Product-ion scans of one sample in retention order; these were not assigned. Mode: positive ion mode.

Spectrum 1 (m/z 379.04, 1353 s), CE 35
309.92 30
310.97 100

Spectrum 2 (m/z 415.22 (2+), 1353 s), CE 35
406.29 100

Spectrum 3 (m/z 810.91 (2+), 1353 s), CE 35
308.24 3
439.11 2
456.27 2
538.28 2
665.77 8
666.50 8
671.57 2
680.02 51
680.94 5
722.38 7
723.16 9
727.69 3
728.59 2
736.61 100
737.48 11
788.05 21
793.27 7
794.01 3
801.66 3
994.47 3
995.44 2
1065.42 7
1066.53 3
1136.49 2
1164.57 18
1165.70 11
1221.53 7
1222.63 4

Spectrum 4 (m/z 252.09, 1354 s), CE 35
206.10 96
233.99 100

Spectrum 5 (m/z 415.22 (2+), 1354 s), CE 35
406.21 100
406.91 2

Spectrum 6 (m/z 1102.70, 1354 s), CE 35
339.23 6
357.09 3
485.37 20
486.36 20
487.35 7
504.08 3
505.23 7
536.48 5
607.19 9
608.26 10
633.53 4
647.29 20
648.29 20
665.23 84
666.25 100
745.57 3
835.51 4
891.61 4
892.42 14
893.44 12
970.50 5
971.56 9
989.53 5
1043.73 8
1044.43 21
1073.55 3
1084.03 11
1084.66 35

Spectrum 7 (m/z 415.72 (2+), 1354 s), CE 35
406.41 100
407.33 2

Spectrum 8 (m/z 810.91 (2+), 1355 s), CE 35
308.25 4
439.16 3
456.28 5
533.47 3
538.36 4
666.08 23
680.09 90
680.99 10
722.62 25
727.38 3
727.99 7
736.33 100
737.02 90
779.68 2
788.11 34
789.02 4
792.85 7
793.65 11
801.79 10
994.46 10
995.53 2
1065.51 14
1066.42 6
1164.56 30
1165.58 13
1166.48 5
1221.62 15
1222.67 7

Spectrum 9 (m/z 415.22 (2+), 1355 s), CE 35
406.23 100
406.88 3

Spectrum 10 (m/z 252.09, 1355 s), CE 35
206.05 95
234.09 100

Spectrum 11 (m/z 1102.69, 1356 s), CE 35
339.25 7
372.30 4
391.24 4
485.28 21
486.32 21
504.21 6
598.39 7
599.38 4
607.41 10
608.39 9
647.37 25
648.31 23
665.29 100
666.34 84
874.47 5
891.25 7
892.36 10
893.41 7
970.47 5
971.50 4
988.52 4
989.48 4
1043.55 11
1044.55 21
1073.67 4
1074.47 5
1083.73 24
1084.63 29

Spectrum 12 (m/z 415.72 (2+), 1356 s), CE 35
406.40 100
407.31 1

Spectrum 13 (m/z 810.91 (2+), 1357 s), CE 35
308.22 5
439.16 4
538.23 3
555.37 4
666.07 19
671.19 4
680.10 91
681.00 9
722.61 21
723.45 6
727.79 6
728.44 5
736.39 100
737.02 72
788.10 30
788.87 3
792.90 7
793.51 3
794.27 6
801.71 5
994.45 5
1065.63 12
1066.59 5
1164.59 29
1165.53 18
1166.54 4
1221.57 10
1222.69 5

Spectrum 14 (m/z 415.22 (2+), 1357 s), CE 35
406.25 100
575.55 1

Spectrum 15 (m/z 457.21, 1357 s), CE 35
130.97 2
133.14 27
143.27 3
144.99 2
147.24 5
149.11 2
158.13 5
163.17 3
173.17 100
173.82 2
188.62 2
191.00 53
209.16 30
227.40 3
231.01 5
249.12 3
275.07 3
314.86 3
336.09 2
363.02 3
381.21 5
395.23 2
421.26 5
426.70 2
431.52 2
439.21 33
440.39 3
448.17 4

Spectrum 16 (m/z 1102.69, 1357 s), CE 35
339.14 7
391.12 4
485.28 27
486.23 19
487.33 5
504.19 7
514.38 5
536.42 3
607.34 12
608.33 6
647.32 28
648.45 27
665.29 100
666.35 77
874.79 4
875.76 5
891.52 6
892.48 12
893.49 7
970.46 6
971.54 9
988.50 5
989.47 5
1043.62 18
1044.63 15
1074.51 3
1083.61 15
1084.58 41

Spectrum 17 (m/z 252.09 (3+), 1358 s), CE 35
206.08 93
207.20 3
233.98 100

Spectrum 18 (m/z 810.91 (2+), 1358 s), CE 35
308.24 2
421.36 2
439.32 2
538.38 2
665.85 7
666.59 8
671.98 2
680.07 47
680.90 4
722.55 12
723.30 2
727.87 7
736.63 100
737.51 6
788.13 16
788.97 2
793.63 10
794.65 2
801.50 3
802.18 2
994.42 3
995.45 2
1065.49 6
1066.60 3
1164.53 15
1165.59 10
1221.57 6
1222.53 4

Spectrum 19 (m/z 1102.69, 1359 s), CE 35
339.27 6
485.22 16
486.27 21
504.36 5
505.28 4
598.45 4
599.26 5
607.40 11
608.49 6
632.15 4
633.18 3
647.31 21
648.26 20
665.30 100
666.40 64
746.25 5
875.62 4
891.42 6
892.38 12
893.31 7
970.58 5
971.53 7
989.61 4
1043.53 9
1044.44 20
1074.36 4
1083.64 18
1084.66 35

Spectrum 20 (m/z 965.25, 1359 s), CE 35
273.16 4
317.13 16
317.99 8
321.27 2
333.21 57
338.91 2
375.16 18
464.91 12
483.31 6
494.95 29
500.94 15
533.43 4
579.45 7
596.06 7
632.66 4
641.18 4
699.17 2
803.10 5
815.08 7
828.12 7
832.90 100
835.76 2
846.46 4
873.36 7
928.79 5
932.32 18
946.38 7
947.22 10

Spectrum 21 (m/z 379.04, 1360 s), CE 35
310.00 31
310.99 100

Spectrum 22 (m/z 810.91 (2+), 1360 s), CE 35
308.31 2
439.16 2
456.26 2
665.76 5
666.60 8
679.83 32
680.49 30
722.35 8
723.11 9
727.65 5
728.52 2
736.60 100
737.48 12
788.06 22
788.95 2
793.22 9
794.07 4
801.88 6
994.48 4
995.61 2
1065.41 8
1066.52 5
1164.53 19
1165.54 9
1166.46 2
1221.66 6
1222.65 5
1358.77 2

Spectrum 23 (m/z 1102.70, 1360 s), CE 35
339.25 10
357.14 6
391.37 5
485.30 24
486.30 15
487.30 4
504.35 7
536.45 5
598.38 4
607.30 10
608.27 12
632.29 4
647.34 28
648.36 28
665.31 100
666.33 89
834.41 4
835.51 4
891.47 6
892.40 15
893.31 6
971.54 7
989.54 7
1043.47 6
1044.47 25
1074.65 4
1083.57 14
1084.67 46

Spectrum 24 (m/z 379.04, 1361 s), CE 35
310.02 29
311.01 100

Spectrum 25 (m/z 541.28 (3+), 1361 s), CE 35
456.18 1
491.53 16
498.08 5
509.85 15
525.41 2
526.05 7
529.31 1
582.85 2
626.44 2
679.84 1
680.54 5
736.84 100
737.53 9
1221.54 1

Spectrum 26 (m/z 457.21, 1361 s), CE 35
131.25 2
133.21 31
143.20 3
144.99 5
158.22 2
160.95 2
173.23 100
174.06 3
191.18 49
209.21 29
212.94 3
230.77 2
249.04 6
260.36 2
283.30 3
285.28 6
313.18 3
319.08 2
359.12 9
380.90 2
395.25 6
399.34 3
408.86 3
421.20 12
423.02 4
432.28 2
439.18 32
440.55 8

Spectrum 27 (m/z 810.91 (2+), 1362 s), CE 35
308.27 5
439.26 4
456.29 4
538.32 4
666.14 23
667.06 4
679.83 49
680.49 47
722.40 10
723.07 12
727.82 8
736.35 99
737.05 100
780.55 3
788.14 35
789.06 4
793.19 11
794.00 8
801.72 7
994.45 7
995.60 4
1065.48 12
1066.43 7
1164.56 33
1165.56 18
1166.61 5
1221.54 12
1222.57 8

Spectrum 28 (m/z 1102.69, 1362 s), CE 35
339.24 8
357.05 3
372.30 3
485.26 22
486.23 21
504.37 5
514.34 3
598.44 2
607.33 10
608.27 4
632.35 4
647.35 25
648.44 17
665.27 100
666.36 74
745.37 3
835.34 3
875.02 3
891.29 5
892.37 13
893.36 5
971.52 4
989.32 4
1043.42 8
1044.57 21
1074.62 3
1083.64 14
1084.68 30

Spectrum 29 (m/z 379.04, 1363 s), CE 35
309.97 32
311.00 100

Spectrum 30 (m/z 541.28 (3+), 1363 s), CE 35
456.17 2
482.23 2
491.57 13
498.09 3
509.77 9
510.41 2
525.57 4
526.47 1
583.12 3
680.15 6
680.97 1
736.82 100

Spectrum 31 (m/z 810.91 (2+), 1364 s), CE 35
308.18 3
456.28 2
538.22 2
555.33 2
666.12 11
666.98 2
679.95 31
680.58 17
722.42 8
723.14 8
727.18 2
728.01 4
736.59 100
737.49 9
780.35 2
788.19 16
788.95 2
793.29 8
793.98 2
801.79 4
994.53 3
1065.50 7
1066.44 3
1164.55 16
1165.59 9
1166.62 2
1221.58 8
1222.55 4

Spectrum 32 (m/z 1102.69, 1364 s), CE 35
339.30 6
372.33 5
485.27 20
486.33 20
487.32 4
504.30 4
514.38 6
598.31 4
607.36 9
608.21 8
619.38 4
632.30 5
647.36 29
648.44 27
665.30 100
666.31 83
746.28 4
891.77 12
892.70 5
893.48 9
970.47 4
971.54 5
988.60 3
989.64 5
1043.44 9
1044.53 25
1083.50 12
1084.58 39

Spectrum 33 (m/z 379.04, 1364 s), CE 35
310.02 36
310.99 100

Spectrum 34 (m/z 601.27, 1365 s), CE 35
271.14 31
273.11 13
304.06 27
323.99 34
340.98 11
414.10 25
415.36 36
436.71 45
447.59 13
478.95 77
516.87 17
527.16 18
540.56 72
541.29 100
547.32 8
569.33 45
580.36 48
583.23 33
584.08 54
585.91 84

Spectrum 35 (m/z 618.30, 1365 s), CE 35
183.10 4
258.66 20
272.66 6
277.33 4
280.08 3
291.13 20
293.14 6
294.98 11
302.77 4
308.97 12
320.16 18
320.90 70
338.90 100
452.86 7
468.58 55
470.52 35
471.14 7
488.25 5
530.20 7
538.26 5
564.23 3
586.36 6
587.22 3
591.38 3
599.40 3
600.22 11
600.94 12
604.61 8

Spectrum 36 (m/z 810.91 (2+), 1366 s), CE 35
308.26 3
421.19 3
438.88 3
456.19 3
666.09 20
667.05 3
680.11 82
681.11 6
722.68 22
723.62 4
727.52 7
728.19 3
736.40 100
737.03 82
787.86 18
788.57 13
793.23 11
794.09 5
801.55 6
994.50 6
995.56 4
1065.45 12
1066.44 6
1164.48 30
1165.55 14
1221.58 10
1222.67 6
1358.64 3

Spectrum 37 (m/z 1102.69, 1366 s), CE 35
339.24 7
372.36 4
485.35 21
486.31 16
487.31 3
504.24 5
505.19 5
514.29 5
536.45 3
598.27 3
607.30 6
608.42 8
620.65 4
647.33 29
648.39 21
665.35 100
666.38 81
746.40 5
876.48 4
891.33 6
892.42 18
893.36 7
970.96 5
989.55 4
1043.62 9
1044.55 22
1083.98 14
1084.68 42

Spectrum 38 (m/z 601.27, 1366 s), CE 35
299.03 21
375.05 7
415.63 10
419.45 21
424.10 7
431.01 10
448.34 16
461.24 77
463.97 35
479.16 100
480.49 72
505.30 21
515.53 9
517.34 91
565.50 7
575.02 78
584.29 18
589.09 46

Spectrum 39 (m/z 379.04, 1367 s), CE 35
310.10 36
311.03 100

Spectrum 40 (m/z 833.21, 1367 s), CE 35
307.93 5
318.07 12
333.16 43
339.22 24
456.46 9
501.37 5
551.26 5
584.22 4
607.34 8
668.12 18
669.59 37
670.42 56
671.36 10
717.03 7
737.57 4
745.74 6
749.83 7
758.52 21
759.26 24
778.19 7
808.63 12
809.71 100
810.47 18
814.27 7
815.40 11
818.21 6
819.02 11
820.54 7

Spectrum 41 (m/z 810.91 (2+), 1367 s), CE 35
308.21 3
421.32 2
439.29 2
456.32 2
538.27 2
666.07 14
679.83 28
680.47 29
722.61 12
723.40 3
727.69 5
736.57 100
737.64 5
787.85 12
788.47 6
789.10 1
793.20 5
794.00 3
801.66 5
994.41 4
995.52 2
1065.55 7
1066.53 4
1164.56 18
1165.61 9
1166.72 3
1221.60 6
1222.57 4

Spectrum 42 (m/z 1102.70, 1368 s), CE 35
339.18 14
391.32 9
485.29 23
486.30 25
514.34 4
598.49 5
607.27 8
608.35 8
620.31 4
647.30 26
648.29 33
665.32 100
666.33 100
746.43 6
834.52 4
875.39 5
891.66 7
892.48 20
893.52 14
970.51 4
971.47 14
988.73 5
989.68 5
1043.31 6
1044.54 32
1074.58 6
1083.80 8
1084.72 59

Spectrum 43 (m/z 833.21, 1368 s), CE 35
318.29 8
321.19 6
333.15 36
335.23 5
339.16 23
410.34 8
539.20 7
658.88 5
668.54 19
669.50 14
670.45 73
686.36 7
702.83 17
737.39 6
745.17 15
759.25 32
778.64 7
781.58 6
796.27 7
800.72 6
808.71 29
809.54 100
810.42 22
811.36 7
814.51 11
815.62 7
818.65 19
819.47 12

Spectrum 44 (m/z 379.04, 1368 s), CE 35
310.01 34
310.99 100

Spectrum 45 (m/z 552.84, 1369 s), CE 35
210.17 26
211.05 22
324.39 33
325.42 33
361.40 14
399.76 20
425.78 20
438.71 29
451.45 15
460.71 20
466.25 46
468.37 16
480.87 32
481.77 14
489.00 18
493.37 22
498.71 14
504.67 66
510.23 29
510.84 18
514.19 17
518.56 20
526.25 18
527.61 19
529.76 56
533.62 38
539.00 39
541.68 100

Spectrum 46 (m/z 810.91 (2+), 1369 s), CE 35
308.26 3
439.32 2
456.31 2
611.65 2
665.84 8
666.54 7
680.10 49
680.98 5
722.32 8
723.09 6
727.69 5
728.56 1
736.59 100
737.46 12
780.36 1
788.07 16
788.85 4
793.30 9
793.95 3
801.63 4
994.53 4
1065.54 7
1066.61 3
1164.58 16
1165.61 10
1166.60 3
1221.45 4
1222.70 4

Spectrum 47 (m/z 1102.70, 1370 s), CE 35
339.17 8
340.16 3
485.30 27
486.26 20
487.31 6
504.19 7
514.39 4
537.33 3
607.31 12
608.39 11
647.29 33
648.42 23
665.32 100
666.32 94
746.46 3
834.27 3
874.29 5
876.43 6
891.46 5
892.42 15
893.42 7
971.08 4
971.72 8
989.65 4
1043.62 12
1044.55 20
1083.76 19
1084.70 45

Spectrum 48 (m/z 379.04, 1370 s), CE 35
309.96 30
310.96 100

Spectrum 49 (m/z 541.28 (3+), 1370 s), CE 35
482.40 1
491.55 14
498.13 5
509.90 9
525.93 8
582.96 2
680.26 3
736.82 100

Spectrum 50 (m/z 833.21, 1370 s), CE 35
333.14 20
339.37 5
340.02 6
355.78 7
463.52 5
536.70 5
546.43 8
578.38 10
601.30 7
623.87 8
639.54 5
669.34 7
670.52 17
694.62 5
702.03 7
705.26 6
751.19 11
759.28 39
778.28 7
779.95 6
800.87 9
803.37 8
808.37 9
809.87 100
810.72 16
814.36 13
815.51 16
819.26 6

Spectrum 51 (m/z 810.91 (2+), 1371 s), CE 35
456.23 2
538.43 2
626.25 2
666.12 14
680.10 56
681.02 5
682.38 2
690.93 2
722.60 12
727.62 6
728.67 2
736.55 100
737.43 11
787.84 11
788.44 13
792.68 2
793.36 5
794.19 3
801.65 4
994.48 5
995.49 2
1065.38 8
1066.45 5
1164.51 19
1165.56 8
1166.56 2
1221.57 9
1222.64 4

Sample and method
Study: Comparison of leaf metabolites among spinach varieties 2
Repository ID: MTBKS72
